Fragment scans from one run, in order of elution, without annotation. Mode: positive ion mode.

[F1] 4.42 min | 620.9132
above 50% of base peak:
540.0027 620.9132
15-50%:
133.0502 477.9821 576.3807
below 15%:
89.0155 144.0451 166.0602 175.0677 177.0814 188.0754 221.1177 282.2639 283.1589 284.2781 333.1744 338.3244 377.2031 393.9580 413.9697 421.2296 455.9818 475.9889 541.0122 558.0154 559.0264 576.8849 613.3400 617.4734 618.4589 619.3632

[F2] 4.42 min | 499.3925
above 50% of base peak:
499.3922
below 15%:
79.0081 83.0414 123.0061 123.0420 123.0809 124.0518 125.0983 135.0817 159.0841 163.0423 165.0570 169.0583 177.0662 183.0324 183.0711 193.0898 195.0721 211.0692 222.1349 223.0729 230.1222 237.0884 251.1053 254.1298 255.1024 278.2351 281.0710 295.1311 311.1392 415.2684 496.2905 497.1958 497.2607 497.3775 497.4848

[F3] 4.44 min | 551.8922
above 50% of base peak:
89.0160 133.0505 177.0830
15-50%:
144.0435 166.0597 188.0772 221.1149 283.1567 333.1737 377.2044 421.2326 525.2868
below 15%:
85.0562 134.0537 175.0645 178.0887 210.0913 419.2210 463.2464 481.2546 526.2902

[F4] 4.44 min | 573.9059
above 50% of base peak:
133.0501 177.0825 571.4182
15-50%:
85.0560 89.0152 144.0432 166.0605 221.1152 299.0950 377.2020 421.2312 435.2280 532.3566
below 15%:
97.0612 111.0761 178.0875 188.0739 283.1572 295.1366 329.1405 357.1381 375.1908 419.2220 525.2916 569.3168 572.3595

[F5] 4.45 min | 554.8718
above 50% of base peak:
554.8722
below 15%:
85.0565 89.0162 97.0603 133.0503 137.0228 144.0429 177.0845 237.0871 283.1550 333.1743 377.2069 421.2338 485.3449 525.2830 526.2864 551.6327 552.3203 553.2801 553.3253

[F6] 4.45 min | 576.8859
above 50% of base peak:
576.8863
15-50%:
124.0486 133.0495 574.4273
below 15%:
88.0683 109.0613 111.0765 123.0030 123.0816 175.0834 177.0847 179.0728 195.0745 221.1142 239.1276 283.1591 285.1597 291.1076 305.1152 357.1453 525.2859 532.3495 537.2973 569.3177 573.4252 574.3230 575.2692

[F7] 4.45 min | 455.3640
above 50% of base peak:
455.3647
below 15%:
95.0436 109.0628 111.0401 119.0511 122.0598 123.0841 124.0513 127.0427 137.0263 144.0150 151.0790 195.0760 197.0824 228.2449 240.2104 243.2258 251.1046 260.1696 261.1713 271.2510 279.1075 309.1508 371.1541 389.1644 419.3872 437.4104 440.2320 441.2275 453.2052 453.3521

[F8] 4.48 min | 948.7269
above 50% of base peak:
89.0160 133.0506 177.0834 948.7282
below 15%:
71.0377 85.0564 87.0002 97.0585 99.0751 111.0777 113.0934 117.0531 127.1105 131.0348 134.0545 135.0667 155.1467 161.0868 169.1638 175.0676 178.0853 197.1982 219.0998 221.1147 223.1301 253.2691 265.1443 297.2996 309.1713 341.3276 342.3295 385.3581 865.6242 931.7036 932.7067

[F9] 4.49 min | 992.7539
above 50% of base peak:
89.0160 133.0516 909.6611 992.7581
15-50%:
71.0372 175.1022 177.0848 211.0771 221.1108 477.2447 910.6633 976.7501 989.7967
below 15%:
186.0950 265.1426 341.3352 508.0238 911.6277

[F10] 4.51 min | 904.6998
above 50% of base peak:
89.0153 133.0506 177.0830 904.7020
15-50%:
221.1133 341.3286
below 15%:
71.0375 72.9809 83.0402 85.0565 86.9985 107.0306 111.0742 117.0516 125.0982 131.0346 134.0573 169.1644 175.0693 178.0843 219.1028 222.1171 253.2699 254.2681 265.1438 283.1620 297.3008 342.3358 371.2160 385.3554 503.3008 635.4003 821.6042 822.6227 887.6683 888.6732

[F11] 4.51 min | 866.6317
above 50% of base peak:
865.6279
15-50%:
866.6315

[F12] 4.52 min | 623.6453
above 50% of base peak:
622.0290
below 15%:
477.9840 540.0018 558.0142

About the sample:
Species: Pseudo-nitzschia multistriata
Instrument: impact HD
Extract: methanol; C18 solid phase extraction
Material: culture supernatant (exometabolome)
Title: Pseudo-nitzschia multistriata
Repository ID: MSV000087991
